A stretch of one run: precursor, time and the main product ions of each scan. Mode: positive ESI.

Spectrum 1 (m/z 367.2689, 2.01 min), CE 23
53.060  0.17;
56.079  0.16;
80.948  0.19;
160.043  0.24;
165.106  0.15;
175.131  0.16;
202.089  0.30;
308.761  0.22;
309.105  1.00

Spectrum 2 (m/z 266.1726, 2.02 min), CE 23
96.997  0.01;
107.049  0.02;
202.066  0.02;
228.965  0.02;
266.172  1.00

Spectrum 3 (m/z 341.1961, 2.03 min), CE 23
53.962  0.09;
62.982  0.18;
99.080  0.17;
127.133  0.10;
155.107  0.11;
171.102  0.16;
173.096  0.20;
192.240  0.10;
212.809  0.10;
256.068  0.23;
310.987  0.11;
341.194  1.00

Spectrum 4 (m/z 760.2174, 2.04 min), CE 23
80.948  0.24;
136.164  0.16;
136.877  0.20;
167.056  0.18;
239.095  0.31;
265.786  0.20;
281.051  0.27;
283.050  0.19;
299.062  1.00;
300.062  0.36;
301.058  0.44;
341.016  0.21;
355.071  0.41;
356.070  0.22;
360.029  0.20;
361.025  0.27;
399.884  0.20;
415.037  0.26;
416.041  0.21;
417.034  0.25;
429.089  0.44;
430.090  0.44;
431.089  0.67;
440.073  0.17;
503.106  0.22;
505.107  0.63

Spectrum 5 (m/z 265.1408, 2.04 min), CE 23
115.156  0.04;
180.126  0.04;
209.117  0.11;
229.939  0.04;
247.169  0.04;
265.141  1.00

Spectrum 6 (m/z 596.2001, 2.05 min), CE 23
94.053  0.01;
105.013  0.01;
191.102  0.01;
228.964  0.01;
327.712  0.01;
349.405  0.01;
596.199  1.00

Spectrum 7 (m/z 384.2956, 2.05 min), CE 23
79.004  0.51;
85.102  0.46;
101.120  0.55;
138.075  0.59;
149.136  0.45;
202.089  1.00;
228.160  0.59;
228.965  0.94

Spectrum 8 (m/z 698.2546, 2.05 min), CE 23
78.885  0.45;
82.073  0.45;
84.940  0.45;
87.117  0.50;
89.102  0.55;
109.848  0.55;
112.867  0.48;
199.934  0.47;
218.163  0.45;
228.969  0.62;
239.095  0.90;
260.218  0.49;
369.121  1.00;
419.864  0.66

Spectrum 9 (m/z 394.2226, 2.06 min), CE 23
217.783  0.55;
309.105  1.00;
315.867  0.49;
370.069  0.52

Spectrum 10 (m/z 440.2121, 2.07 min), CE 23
228.960  0.02;
228.972  0.02;
247.008  0.02;
311.130  0.28;
440.211  1.00

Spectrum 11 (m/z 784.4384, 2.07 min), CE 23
177.211  0.14;
178.795  0.13;
189.060  0.15;
254.825  0.16;
256.821  0.39;
258.819  0.21;
272.933  0.15;
316.777  0.31;
372.737  0.17;
374.735  0.33;
430.697  0.63;
432.695  0.80;
434.691  0.60;
436.685  0.15;
490.653  0.59;
492.650  0.65;
517.978  0.16;
518.824  0.14;
548.611  0.26;
550.606  1.00;
552.605  0.16;
585.883  0.17;
608.567  0.24;
610.562  0.20

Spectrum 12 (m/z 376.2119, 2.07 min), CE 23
82.945  0.58;
146.077  0.49;
173.079  0.60;
199.823  0.59;
203.085  0.77;
264.212  0.49;
376.217  1.00

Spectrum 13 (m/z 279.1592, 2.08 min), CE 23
129.068  0.04;
141.889  0.04;
261.186  0.05;
273.738  0.05;
279.158  1.00

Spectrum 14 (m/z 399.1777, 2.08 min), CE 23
137.964  0.03;
159.168  0.03;
279.775  0.02;
330.357  0.03;
341.132  0.03;
399.177  1.00

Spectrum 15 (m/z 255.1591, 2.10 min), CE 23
80.948  0.30;
85.098  0.06;
138.907  0.09;
148.104  0.07;
195.138  0.20;
196.865  0.07;
197.133  0.07;
237.111  0.14;
255.158  1.00

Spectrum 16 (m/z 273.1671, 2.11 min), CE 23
52.965  0.01;
62.982  0.02;
65.934  0.01;
81.002  0.01;
104.009  0.01;
273.167  1.00

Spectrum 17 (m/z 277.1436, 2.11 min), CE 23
64.089  0.03;
121.102  0.04;
149.023  0.05;
221.117  0.07;
231.175  0.03;
235.169  0.07;
259.168  0.05;
260.719  0.03;
277.141  1.00

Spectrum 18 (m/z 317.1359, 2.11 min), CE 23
55.993  0.02;
64.968  0.02;
64.989  0.02;
80.948  0.04;
258.165  0.02;
317.136  1.00

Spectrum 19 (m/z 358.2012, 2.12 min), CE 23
135.949  0.35;
202.090  0.79;
228.963  0.65;
265.932  0.40;
358.204  1.00

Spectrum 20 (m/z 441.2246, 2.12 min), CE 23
124.118  0.03;
137.076  0.03;
143.942  0.03;
202.090  0.07;
312.134  0.08;
388.249  0.03;
441.220  1.00

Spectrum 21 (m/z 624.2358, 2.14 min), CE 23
75.924  0.91;
281.123  1.00;
427.498  1.00

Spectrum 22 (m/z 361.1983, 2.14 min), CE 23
66.958  0.04;
67.084  0.03;
80.948  0.04;
122.045  0.03;
232.010  0.03;
300.003  0.03;
343.188  0.04;
361.199  1.00

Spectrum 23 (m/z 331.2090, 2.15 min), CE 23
69.943  0.03;
87.009  0.04;
123.924  0.03;
142.160  0.03;
202.089  0.06;
331.210  1.00

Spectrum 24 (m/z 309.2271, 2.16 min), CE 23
50.978  0.21;
80.948  0.92;
85.119  0.24;
174.058  0.35;
203.086  1.00;
283.126  0.51

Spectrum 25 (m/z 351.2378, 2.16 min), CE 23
166.150  1.00;
187.036  0.82

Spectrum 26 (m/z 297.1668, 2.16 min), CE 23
67.948  0.04;
73.075  0.05;
125.844  0.04;
169.084  0.05;
225.183  0.05;
290.824  0.04;
293.909  0.04;
297.167  1.00

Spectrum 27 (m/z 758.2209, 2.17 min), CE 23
80.948  0.06;
149.045  0.10;
167.055  0.08;
221.085  0.13;
225.044  0.08;
239.096  0.13;
281.051  0.33;
299.061  1.00;
341.018  0.14;
355.070  0.36;
359.029  0.33;
366.653  0.05;
415.037  0.33;
429.088  0.54;
466.697  0.05;
503.108  0.56;
758.224  0.07

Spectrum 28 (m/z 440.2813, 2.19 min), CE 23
56.004  0.08;
87.034  0.08;
91.064  0.09;
114.086  0.09;
150.192  0.08;
169.164  0.09;
202.090  0.20;
214.954  0.09;
216.925  0.09;
227.922  0.08;
228.962  0.09;
262.216  0.10;
284.305  0.08;
311.129  1.00;
355.137  0.09;
382.964  0.10;
440.277  0.15

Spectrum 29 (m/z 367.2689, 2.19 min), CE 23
50.003  0.12;
80.948  0.27;
147.174  0.14;
176.144  0.27;
190.086  0.22;
294.185  0.26;
309.105  1.00;
322.181  0.15

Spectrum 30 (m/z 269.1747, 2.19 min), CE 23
148.875  0.19;
159.923  0.17;
227.144  0.30;
269.173  1.00

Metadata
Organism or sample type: Homo sapiens
Instrument: Thermo Orbitrap Exploris 240
Treatment: HCMV infection (TB40/E-GFP)
Material: cultured fibroblast cells
Strain: HFF-hTERT fibroblasts
Time: 48 hours post infection
Run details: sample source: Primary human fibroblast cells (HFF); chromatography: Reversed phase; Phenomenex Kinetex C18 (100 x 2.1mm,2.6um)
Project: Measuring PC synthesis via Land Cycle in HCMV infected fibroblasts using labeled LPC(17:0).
